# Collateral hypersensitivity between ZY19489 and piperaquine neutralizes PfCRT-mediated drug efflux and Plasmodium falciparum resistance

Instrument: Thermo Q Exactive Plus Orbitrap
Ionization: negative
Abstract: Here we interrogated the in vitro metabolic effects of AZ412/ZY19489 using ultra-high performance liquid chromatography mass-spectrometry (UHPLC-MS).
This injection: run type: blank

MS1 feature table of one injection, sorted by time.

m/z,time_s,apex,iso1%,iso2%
454.355,1269,2.0e5,31,-
477.317,1269,1.8e5,26,-
421.228,1269,1.5e5,-,-
746.508,1269,1.4e5,-,-
263.213,1269,1.4e5,-,-
410.365,1269,1.1e5,-,-
458.316,1269,1.1e5,-,-
476.321,1269,9.8e4,-,-
359.235,1269,9.4e4,-,-
428.322,1269,5.8e4,-,-
337.258,1269,5.5e4,-,-
432.314,1269,5.4e4,-,-
342.266,1269,2.1e5,-,-
836.546,1269,1.5e5,-,-
362.271,1269,1.4e5,-,-
347.235,1269,1.1e5,-,-
394.333,1269,1.1e5,-,-
610.590,1269,9.6e4,-,-
550.460,1269,9.0e4,-,-
330.208,1269,7.3e4,-,-
364.262,1269,5.6e4,-,-
422.384,1269,5.3e4,-,-
413.339,1270,3.8e5,25,-
333.208,1270,1.6e5,-,-
528.475,1270,1.0e5,-,-
271.228,1271,1.5e5,-,-
441.254,1271,9.8e4,-,-
276.161,1271,5.8e4,-,-
443.306,1271,1.4e5,41,-
308.224,1271,9.0e4,-,-
455.269,1271,8.5e4,-,-
782.499,1271,7.4e4,-,-
471.323,1271,6.1e4,-,-
376.323,1272,4.7e5,25,-
410.256,1272,1.6e5,-,-
290.213,1272,8.9e4,-,-
483.308,1272,7.8e4,-,-
389.246,1272,5.4e4,-,-
305.213,1272,2.1e5,20,-
258.208,1272,1.8e5,-,-
